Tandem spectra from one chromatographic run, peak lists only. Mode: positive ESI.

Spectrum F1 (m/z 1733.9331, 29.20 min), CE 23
164.893 ... 86;
166.691 ... 83;
346.710 ... 87;
382.778 ... 85;
395.881 ... 75;
431.787 ... 100;
478.381 ... 77;
939.379 ... 94;
1225.840 ... 85

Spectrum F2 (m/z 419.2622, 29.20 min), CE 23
67.105 ... 79;
70.924 ... 75;
86.915 ... 87;
93.821 ... 89;
153.661 ... 73;
163.461 ... 80;
190.530 ... 100;
199.130 ... 88;
322.637 ... 79

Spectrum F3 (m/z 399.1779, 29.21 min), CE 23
123.929 ... 2;
127.030 ... 4;
315.057 ... 3;
399.178 ... 100

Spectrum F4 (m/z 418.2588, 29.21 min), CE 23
81.988 ... 67;
184.196 ... 56;
187.133 ... 56;
282.904 ... 78;
287.137 ... 62;
350.893 ... 100

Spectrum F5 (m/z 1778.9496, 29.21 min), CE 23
152.638 ... 77;
204.175 ... 85;
333.016 ... 85;
372.814 ... 81;
1594.651 ... 92;
1596.494 ... 100;
1621.894 ... 91

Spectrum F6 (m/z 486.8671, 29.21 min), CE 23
52.073 ... 78;
58.436 ... 74;
59.542 ... 82;
72.315 ... 100;
125.436 ... 75;
172.232 ... 83;
225.373 ... 88;
406.082 ... 83

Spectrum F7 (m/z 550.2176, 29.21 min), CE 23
65.137 ... 91;
73.631 ... 84;
75.347 ... 88;
104.744 ... 83;
161.544 ... 95;
165.589 ... 95;
425.182 ... 89;
438.388 ... 100

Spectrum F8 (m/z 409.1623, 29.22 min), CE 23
70.011 ... 20;
117.109 ... 23;
121.026 ... 21;
121.135 ... 23;
208.924 ... 25;
345.289 ... 22;
409.162 ... 100

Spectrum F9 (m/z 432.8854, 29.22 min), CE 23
57.008 ... 81;
77.962 ... 77;
82.108 ... 82;
100.921 ... 86;
128.075 ... 79;
141.830 ... 80;
143.081 ... 96;
185.217 ... 94;
249.912 ... 91;
317.140 ... 100

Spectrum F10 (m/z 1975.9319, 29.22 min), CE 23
246.530 ... 89;
269.742 ... 85;
322.748 ... 83;
406.391 ... 77;
442.332 ... 85;
455.389 ... 97;
491.968 ... 83;
571.492 ... 90;
823.565 ... 90;
1296.578 ... 100

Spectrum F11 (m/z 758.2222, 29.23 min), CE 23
149.045 ... 8;
167.055 ... 12;
184.216 ... 5;
192.164 ... 5;
221.084 ... 18;
225.043 ... 8;
239.095 ... 21;
281.051 ... 37;
295.104 ... 8;
299.062 ... 100;
341.019 ... 14;
355.070 ... 50;
359.028 ... 35;
415.036 ... 39;
429.088 ... 60;
503.107 ... 54;
516.908 ... 4

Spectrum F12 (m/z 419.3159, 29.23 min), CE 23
50.273 ... 84;
82.742 ... 98;
108.392 ... 84;
128.816 ... 87;
130.255 ... 93;
167.546 ... 94;
183.384 ... 100;
274.958 ... 92;
282.907 ... 97;
379.391 ... 93

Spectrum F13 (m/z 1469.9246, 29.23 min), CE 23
261.927 ... 100;
336.776 ... 84;
402.284 ... 97;
916.904 ... 94

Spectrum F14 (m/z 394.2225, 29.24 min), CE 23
59.995 ... 87;
76.062 ... 82;
96.979 ... 77;
329.089 ... 100

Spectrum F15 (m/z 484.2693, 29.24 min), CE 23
57.932 ... 62;
128.085 ... 76;
139.177 ... 67;
264.145 ... 75;
269.238 ... 70;
399.375 ... 75;
484.275 ... 100

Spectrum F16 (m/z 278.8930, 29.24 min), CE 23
56.949 ... 97;
65.994 ... 100;
89.029 ... 93;
188.011 ... 86

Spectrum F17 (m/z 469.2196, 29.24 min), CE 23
252.898 ... 23;
277.136 ... 26;
408.252 ... 22;
409.417 ... 22;
469.219 ... 100

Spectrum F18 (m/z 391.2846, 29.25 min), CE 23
269.121 ... 74;
338.770 ... 81;
343.874 ... 94;
380.233 ... 100

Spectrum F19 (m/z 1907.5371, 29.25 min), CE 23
358.592 ... 80;
358.845 ... 81;
629.482 ... 85;
661.915 ... 100;
904.115 ... 83

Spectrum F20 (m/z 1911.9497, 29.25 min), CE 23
159.645 ... 78;
174.538 ... 71;
193.485 ... 86;
201.070 ... 84;
321.690 ... 74;
347.587 ... 81;
545.569 ... 75;
650.546 ... 81;
797.599 ... 86;
912.923 ... 100;
1508.628 ... 84;
1737.394 ... 80

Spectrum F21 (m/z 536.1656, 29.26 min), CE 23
66.045 ... 17;
132.102 ... 19;
200.821 ... 17;
281.050 ... 34;
299.061 ... 100;
415.035 ... 24

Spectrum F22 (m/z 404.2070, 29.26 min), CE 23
50.289 ... 76;
56.513 ... 72;
57.964 ... 77;
77.837 ... 77;
83.856 ... 100;
95.235 ... 85;
97.292 ... 81;
147.928 ... 90;
163.617 ... 78;
171.136 ... 94

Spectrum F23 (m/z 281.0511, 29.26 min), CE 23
140.062 ... 33;
169.094 ... 31;
198.138 ... 33;
281.051 ... 100

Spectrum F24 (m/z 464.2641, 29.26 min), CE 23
90.976 ... 95;
92.900 ... 93;
128.169 ... 100;
213.088 ... 91

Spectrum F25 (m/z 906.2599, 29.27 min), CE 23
239.096 ... 84;
355.072 ... 100;
430.088 ... 93;
525.733 ... 77;
584.109 ... 91;
599.542 ... 85;
817.412 ... 79

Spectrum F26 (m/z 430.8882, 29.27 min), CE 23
101.915 ... 60;
122.005 ... 60;
161.082 ... 67;
360.027 ... 73;
361.027 ... 100

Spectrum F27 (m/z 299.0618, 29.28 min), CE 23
70.033 ... 80;
73.044 ... 97;
89.125 ... 83;
106.022 ... 89;
120.047 ... 88;
164.920 ... 100;
203.199 ... 94;
281.049 ... 94

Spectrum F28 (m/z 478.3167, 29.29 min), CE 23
66.959 ... 100;
87.866 ... 82;
104.126 ... 89;
145.974 ... 86;
266.101 ... 81

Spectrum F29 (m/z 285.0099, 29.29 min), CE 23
59.678 ... 95;
98.652 ... 97;
200.005 ... 98;
253.612 ... 100

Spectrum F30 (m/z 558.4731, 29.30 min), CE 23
61.927 ... 81;
194.056 ... 84;
354.430 ... 93;
438.808 ... 100;
440.792 ... 96;
508.071 ... 89

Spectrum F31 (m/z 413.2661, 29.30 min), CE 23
55.894 ... 15;
130.155 ... 16;
146.025 ... 15;
177.863 ... 15;
243.025 ... 17;
378.957 ... 16;
413.267 ... 100

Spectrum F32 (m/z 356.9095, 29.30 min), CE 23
95.877 ... 74;
287.008 ... 100

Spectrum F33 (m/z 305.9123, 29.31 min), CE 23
53.015 ... 82;
57.691 ... 78;
61.339 ... 81;
82.312 ... 89;
83.127 ... 98;
94.786 ... 100;
104.198 ... 85;
134.704 ... 77;
252.766 ... 91

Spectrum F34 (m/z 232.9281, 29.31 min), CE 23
72.074 ... 67;
85.046 ... 80;
146.981 ... 79;
150.952 ... 63;
160.152 ... 64;
180.832 ... 75;
232.929 ... 100

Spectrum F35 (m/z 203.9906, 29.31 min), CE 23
64.020 ... 10;
203.991 ... 100

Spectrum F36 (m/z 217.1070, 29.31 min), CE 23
155.070 ... 16;
157.154 ... 13;
217.107 ... 100

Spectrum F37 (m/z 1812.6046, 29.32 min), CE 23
152.945 ... 80;
161.156 ... 77;
190.718 ... 79;
235.967 ... 88;
238.097 ... 85;
308.161 ... 97;
817.323 ... 97;
1144.620 ... 100;
1423.793 ... 99;
1449.860 ... 92;
1770.110 ... 88

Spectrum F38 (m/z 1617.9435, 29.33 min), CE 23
155.250 ... 79;
221.059 ... 90;
255.190 ... 96;
275.641 ... 100;
317.220 ... 77;
365.610 ... 88;
372.119 ... 87;
546.550 ... 84;
849.680 ... 82;
1216.677 ... 99;
1590.620 ... 89

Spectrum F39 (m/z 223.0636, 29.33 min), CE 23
55.925 ... 12;
127.831 ... 12;
135.932 ... 13;
141.028 ... 12;
168.059 ... 13;
223.064 ... 100

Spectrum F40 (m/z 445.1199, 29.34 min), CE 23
50.424 ... 34;
52.382 ... 37;
54.389 ... 32;
60.656 ... 42;
60.671 ... 35;
65.589 ... 35;
81.391 ... 39;
102.080 ... 34;
137.869 ... 34;
359.029 ... 100

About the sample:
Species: Homo sapiens
Instrument: Thermo Orbitrap Exploris 240
Study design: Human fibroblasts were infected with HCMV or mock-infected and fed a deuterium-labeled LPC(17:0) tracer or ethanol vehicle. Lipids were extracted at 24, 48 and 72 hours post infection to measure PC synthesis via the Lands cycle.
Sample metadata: treatment: mock infection; material: cultured fibroblast cells; strain: HFF-hTERT fibroblasts; time: 48 hours post infection; sample source: Primary human fibroblast cells (HFF)
Study: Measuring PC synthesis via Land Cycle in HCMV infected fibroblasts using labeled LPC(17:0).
